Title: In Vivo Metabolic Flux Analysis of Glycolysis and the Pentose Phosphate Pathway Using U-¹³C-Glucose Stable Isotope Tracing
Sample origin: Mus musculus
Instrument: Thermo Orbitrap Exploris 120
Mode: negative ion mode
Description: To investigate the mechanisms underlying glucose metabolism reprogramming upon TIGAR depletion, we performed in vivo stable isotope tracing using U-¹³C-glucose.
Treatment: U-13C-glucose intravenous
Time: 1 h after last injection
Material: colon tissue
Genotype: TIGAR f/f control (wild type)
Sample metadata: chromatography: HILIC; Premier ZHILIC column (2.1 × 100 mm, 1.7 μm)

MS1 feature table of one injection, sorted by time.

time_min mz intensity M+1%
5.70 639.0003 3.5e5 -
5.70 296.8948 3.0e5 -
5.70 752.0593 2.4e5 -
5.70 850.0352 1.7e5 -
5.71 329.9874 4.2e5 -
5.71 274.8722 3.2e5 -
5.71 541.0232 3.2e5 -
5.71 443.0463 2.4e5 -
5.71 391.0325 2.1e5 -
5.71 427.9642 3.7e5 -
5.71 200.9863 2.5e5 -
5.72 194.9465 1.5e6 -
5.72 358.9477 8.4e5 16
5.72 173.0091 3.5e5 -
5.72 349.0220 2.3e5 -
5.72 144.9235 2.3e5 -
5.72 200.9497 2.0e5 -
5.72 268.9160 1.8e5 -
5.72 364.9678 1.8e5 -
5.72 265.0426 5.3e5 -
5.72 194.9058 5.2e5 -
5.72 198.9179 5.0e5 -
5.72 172.9548 2.9e5 -
5.72 361.9578 2.8e5 -
5.72 314.9054 2.5e5 -
5.72 232.9024 2.0e5 -
5.72 356.9993 2.0e5 -
5.72 89.0244 1.2e6 -
5.72 87.0087 5.9e5 -
5.72 112.0121 5.5e5 -
5.72 262.0325 5.3e5 28
5.72 113.0155 2.2e5 -
5.73 357.9475 2.6e5 -
5.73 715.9807 2.1e5 -
5.73 618.0039 2.8e5 -
5.73 335.9657 2.5e5 -
5.73 476.9847 2.4e5 -
5.73 275.9446 2.4e5 -
5.74 237.9887 1.2e6 4
5.74 219.9781 6.0e5 -
5.74 173.0091 5.8e5 -
5.74 241.9601 3.8e5 -
5.74 759.0230 3.6e5 -
5.74 802.0650 3.0e5 -
5.74 379.0077 2.5e5 -
5.74 900.0420 1.8e5 -
5.74 856.9996 1.7e5 -
5.74 281.0309 6.0e5 -
5.74 661.0461 2.9e5 11
5.74 136.0243 2.9e5 -
5.74 444.0320 2.0e5 -
5.74 154.9656 1.6e5 -
5.75 322.0446 1.5e6 10
5.75 303.0129 8.4e5 6
5.75 179.0561 4.3e5 -
5.75 400.9897 3.5e5 -
5.75 318.9868 2.8e5 -
5.75 217.9892 2.4e5 -
5.75 239.9371 2.4e5 -
5.75 520.0270 2.2e5 -
5.75 279.9449 1.9e5 -
5.75 259.9706 7.8e5 -
5.75 87.0087 6.5e5 -
5.75 391.0552 2.8e5 -
5.76 116.0071 1.0e6 -
5.76 609.1291 2.1e5 -
5.76 89.0244 1.1e6 -
5.76 112.0121 7.5e5 -
5.76 117.0104 4.5e5 -
5.76 113.0155 3.5e5 -
5.77 116.0070 1.2e6 -
5.77 72.0172 6.6e5 -
5.77 444.0912 5.5e5 18
5.77 170.9391 2.7e5 11
5.77 565.0121 5.7e5 14
5.77 608.0543 2.8e5 18
5.77 214.9289 2.1e5 -
5.77 73.0206 1.7e5 -
5.77 624.0475 1.6e5 56
5.78 586.0593 7.2e5 46
5.78 621.0376 3.8e5 45
5.78 467.0351 3.3e5 12
5.78 662.9893 2.5e5 -
5.78 126.9493 2.0e5 -
5.78 592.0794 1.9e5 26
5.78 138.9709 8.6e5 -
5.78 351.0568 5.9e5 29
5.78 261.0381 2.8e5 -
5.78 588.0660 2.7e5 -
5.78 623.0440 1.9e5 -
5.79 116.0071 9.5e5 -
5.79 112.0517 7.6e5 -
5.79 94.9808 3.9e5 -
5.79 589.0694 2.8e5 53
5.79 138.9707 7.6e5 -
5.79 265.0426 2.1e5 -
5.79 262.0325 1.9e5 -
5.80 338.9887 1.4e6 -
5.80 259.0224 1.0e6 18
5.80 302.0647 1.0e6 8
5.80 358.9477 2.1e5 -
5.81 629.1349 1.2e6 21
5.81 289.0330 8.9e5 22
5.81 172.9183 3.5e5 -
5.81 360.9707 2.2e5 -
5.81 388.9583 2.1e5 20
5.82 116.9286 1.5e6 -
5.82 100.9336 4.8e5 -
5.82 172.9547 4.7e5 -
5.82 126.9493 2.1e5 -
5.82 200.9497 4.9e5 -
5.82 274.8722 4.3e5 -
5.82 144.9235 3.5e5 -
5.82 277.0372 2.6e5 22
5.82 262.9501 2.0e5 -
5.82 234.9551 2.0e5 -
5.83 89.0244 1.3e6 -
5.83 112.0517 7.2e5 -
5.83 522.9539 6.7e5 15
5.83 172.9184 3.6e5 -
5.83 440.9508 3.2e5 -
5.83 806.9971 2.4e5 -
5.83 544.9359 2.3e5 -
5.83 538.9284 2.3e5 -
5.83 323.0286 1.9e5 -
5.83 560.9103 1.7e5 -
5.83 424.9768 7.0e5 11
5.83 502.9202 3.8e5 19
5.84 112.0121 7.6e5 -
5.84 766.0529 5.1e5 28
5.84 189.0516 3.5e5 -
5.84 319.0436 3.4e5 -
5.84 480.9723 2.7e5 -
5.84 788.0351 1.7e5 -
5.84 363.0477 2.1e5 -
5.85 116.9286 1.4e6 -
5.85 268.9160 4.6e5 -
5.85 168.9908 3.1e5 -
5.85 725.1088 9.8e5 27
5.85 384.0327 7.4e5 -
5.85 461.9761 3.8e5 19
5.85 400.0066 3.1e5 -
5.85 367.0675 1.9e5 -
5.86 482.0096 7.3e5 16
5.86 747.0909 3.7e5 29
5.86 435.1191 2.5e5 21
5.86 366.0641 1.8e5 -
5.86 216.8538 1.7e5 -
5.86 195.9058 3.8e5 19
5.86 272.8832 3.7e5 -
5.86 365.0607 2.5e5 -
5.86 497.9837 1.8e5 -
5.86 116.9286 1.6e6 -
5.86 134.8947 6.3e5 -
5.86 561.1686 1.8e5 34
5.87 168.0431 4.0e5 -
5.87 86.0328 5.4e5 -
5.87 471.0861 3.1e5 24
5.88 565.0478 3.9e5 20
5.88 154.9474 2.2e5 -
5.88 234.9137 2.1e5 -
5.88 495.1013 1.8e5 38
5.88 130.0227 7.0e5 -
5.88 141.0169 4.7e5 -
5.88 174.0125 4.7e5 -
5.88 131.0261 2.6e5 -
5.88 175.0158 2.1e5 -
5.88 87.0362 1.8e5 -
5.89 112.0122 9.4e5 -
5.89 387.1174 7.3e5 14
5.89 179.0561 3.8e5 -
5.90 89.0244 8.5e5 -
5.90 87.0087 7.1e5 -
5.90 132.0303 2.4e5 18
5.90 744.1456 1.7e5 18
5.90 307.0800 1.6e5 -
5.91 242.0799 1.3e6 -
5.91 135.0210 1.2e6 -
5.91 280.0356 4.7e5 8
5.91 646.1683 4.2e5 18
5.91 88.0404 2.6e5 13
5.91 829.2342 2.4e5 24
5.91 221.0601 2.4e5 -
5.91 116.0071 1.0e6 -
5.91 72.9931 3.4e5 10
5.91 791.2780 2.8e5 24
5.91 630.1940 2.8e5 23
5.91 178.0721 2.2e5 -
5.92 306.0766 1.3e6 -
5.92 608.2121 4.5e5 25
5.92 122.9853 1.8e5 -
5.92 480.1559 5.0e5 24
5.92 136.0243 2.9e5 -
5.93 141.0170 5.5e5 -
5.93 545.1049 2.0e5 -
5.94 203.1037 2.6e5 -
5.94 87.0087 8.2e5 -
5.94 236.9880 4.4e5 18
5.94 536.0688 2.8e5 27
5.95 147.0299 4.0e5 -
5.95 194.0298 3.6e5 -
5.95 113.0155 4.2e5 -
5.95 112.0122 1.0e6 -
5.95 482.1021 3.2e5 23
5.95 471.0862 2.1e5 -
5.96 135.0299 8.5e5 -
5.96 98.9559 5.8e5 -
5.96 141.0170 4.7e5 -
5.96 196.8849 2.3e5 -
5.96 280.0261 2.3e5 -
5.96 179.0561 3.4e5 -
5.97 356.9898 1.5e6 11
5.97 196.8854 9.0e5 -
5.97 377.9935 6.6e5 -
5.97 216.9094 6.2e5 -
5.97 196.9233 3.9e5 -
5.97 259.8394 3.1e5 -
5.97 179.8826 2.3e5 -
5.97 207.0146 2.1e5 -
5.97 97.9595 1.9e5 -
5.98 294.9935 5.1e5 17
5.98 252.9148 3.5e5 -
5.98 156.9269 2.5e5 -
5.98 117.9287 2.0e5 -
5.99 313.0040 4.8e5 -
5.99 117.0104 2.2e5 -
5.99 135.0299 7.4e5 -
5.99 358.9477 4.6e5 17
5.99 265.0426 3.1e5 -
5.99 262.0325 1.9e5 28
5.99 212.0330 1.8e5 -
6.00 363.0099 2.2e5 -
6.00 184.9856 1.2e6 -
6.00 711.0380 4.8e5 23
6.00 231.1350 3.2e5 10
6.00 274.8722 3.1e5 -
6.00 196.8949 1.3e6 -
6.00 549.9525 2.2e5 -
6.00 727.0100 1.9e5 -
6.01 689.0545 1.2e6 25
6.01 284.9110 7.1e5 7
6.01 641.9114 1.6e5 -
6.01 135.0299 8.0e5 8
6.01 282.9531 6.4e5 9
6.01 118.9986 4.0e5 -
6.01 287.9210 1.7e5 -
6.02 588.0750 1.2e6 50
6.02 187.9957 9.5e5 -
6.02 201.0255 8.6e5 15
6.02 243.0180 5.4e5 22
6.02 88.0404 2.8e5 -
6.02 244.9524 2.7e5 -
6.02 166.9751 2.5e5 -
6.02 329.0279 2.4e5 -
6.02 100.9880 2.0e5 -
6.02 562.9059 6.1e5 22
6.02 262.9630 2.9e5 -
6.02 158.9391 2.6e5 -
6.03 527.9580 7.4e5 -
6.03 392.9034 6.9e5 -
6.03 408.0115 3.9e5 -
6.03 168.9893 3.1e5 -
6.03 561.9079 3.1e5 -
6.03 235.9737 3.1e5 -
6.03 591.0847 2.4e5 50
6.03 264.4740 2.4e5 -
6.03 781.9591 2.3e5 148
6.03 534.4481 2.0e5 -
6.03 202.0788 1.2e6 -
6.03 511.0053 7.2e5 30
6.03 209.0303 4.8e5 -
6.03 201.0710 3.2e5 -
6.03 126.4981 2.9e5 -
6.03 158.9256 2.6e5 -
6.03 158.9235 2.2e5 -
6.03 523.9903 2.1e5 -
6.04 263.4753 1.5e6 19
6.04 201.0255 1.0e6 7
6.04 603.9563 8.8e5 21
6.04 1034.9554 6.9e5 49
6.04 410.9140 4.5e5 27
6.04 113.0155 3.9e5 -
6.04 789.4461 3.8e5 59
6.04 179.0561 3.7e5 -
6.04 535.9521 3.0e5 34
6.04 605.9136 2.7e5 -
6.04 1042.9449 2.4e5 49
6.04 800.4378 1.7e5 82
6.04 417.0169 1.7e5 -
6.04 524.9617 1.0e6 34
6.04 203.0866 5.7e5 -
6.04 781.4588 4.6e5 74
6.04 583.9653 2.1e5 -
6.04 607.9246 2.1e5 -
6.04 203.0822 2.0e5 -
6.04 482.9611 1.9e5 -
6.04 528.9603 1.7e5 -
6.05 792.4503 1.7e5 -
6.05 547.9448 4.2e5 -
6.05 197.8950 1.7e5 -
6.06 535.9526 2.7e5 -
6.06 543.9446 1.1e6 -
6.06 625.9343 3.3e5 -
6.06 625.9477 3.0e5 13
6.06 609.9607 2.1e5 32
6.06 302.0646 1.7e5 -
6.07 346.0558 1.7e5 -
6.07 196.8948 1.6e6 -
6.07 112.0121 9.1e5 -
6.07 274.8722 5.1e5 -
6.07 549.9524 3.9e5 16
6.07 565.9264 3.0e5 13
6.08 178.8842 2.9e5 -
6.08 302.0518 2.7e5 -
6.08 313.0041 4.0e5 -
6.08 398.9555 2.1e5 -
6.09 788.0026 2.7e5 28
6.09 436.9250 2.6e5 16
6.09 561.0083 2.0e5 -
6.09 87.0087 7.2e5 -
6.09 341.0254 2.0e5 -
6.09 216.8538 1.8e5 -
6.09 336.9999 9.4e5 6
6.09 318.9893 6.0e5 -
6.09 134.8947 5.9e5 -
6.09 378.9813 2.7e5 -
6.09 541.0341 2.4e5 -
6.09 445.0159 1.7e5 -
6.10 229.0466 2.5e5 -
6.10 363.0075 1.8e5 -
6.10 414.9771 1.7e5 -
6.10 300.9787 1.7e5 -
6.10 129.0194 6.1e5 -
6.11 241.0595 7.3e5 -
6.11 318.0943 2.3e5 -
6.11 112.0517 6.3e5 -
6.11 117.9287 3.2e5 -
6.11 176.8953 2.3e5 -
6.12 402.0807 3.2e5 15
6.12 128.0353 3.2e5 -
6.12 275.0885 1.0e6 27
6.12 96.9696 9.7e5 -
6.12 304.0787 1.7e5 -
6.13 87.0087 6.1e5 -
6.13 134.8948 6.0e5 -
6.13 236.9880 5.2e5 -
6.13 141.0169 4.7e5 -
6.13 621.0375 3.1e5 49
6.13 187.9957 2.2e5 -
6.14 184.9857 8.3e5 -
6.14 154.9474 3.4e5 -
6.14 117.0104 1.8e5 -
6.14 417.0243 2.5e5 14
6.14 168.0301 1.9e5 -
6.15 78.9590 1.0e6 -
6.15 134.8947 6.0e5 -
6.15 154.9751 1.8e5 -
6.16 311.0497 1.8e5 -
6.16 227.0673 1.7e5 -
6.16 388.9930 7.3e5 15
6.16 112.0517 6.4e5 -
6.16 168.0302 5.0e5 7
6.16 132.0303 2.7e5 -
6.16 155.0462 2.3e5 -
6.16 426.0844 1.8e5 29
6.16 96.0091 1.7e5 -
6.17 457.6028 2.1e5 -
6.17 87.0087 6.7e5 -
6.17 285.0729 3.6e5 14
6.18 425.0807 1.1e6 -
6.18 423.9930 2.6e5 -
6.18 229.0466 6.7e5 11
6.18 134.8947 6.2e5 -
6.18 511.0654 1.9e5 -
6.18 154.9474 3.9e5 -
6.18 650.1557 2.2e5 30
6.18 247.0572 2.2e5 17
6.18 318.0944 2.0e5 -
6.19 134.0176 1.1e6 -
6.19 360.0483 2.6e5 16
6.19 136.8917 2.3e5 -
6.19 96.9696 8.1e5 -
6.20 306.0766 5.4e5 -
6.20 141.0169 4.4e5 -
6.20 117.9287 3.5e5 -
6.20 112.0517 5.7e5 -
6.21 195.9058 7.3e5 -
6.21 236.9528 2.1e5 -
6.21 88.0404 1.8e5 -
6.21 272.8832 6.0e5 -
6.21 172.9579 3.1e5 -
6.21 192.9114 2.5e5 -
6.22 154.9474 4.4e5 -
6.23 141.0169 5.2e5 -
6.23 96.9601 4.3e5 -
6.23 261.0728 9.5e5 10
6.23 134.0475 3.3e5 -
6.23 275.0885 2.1e5 16
6.24 174.9469 1.9e5 -
6.25 764.0503 7.7e5 28
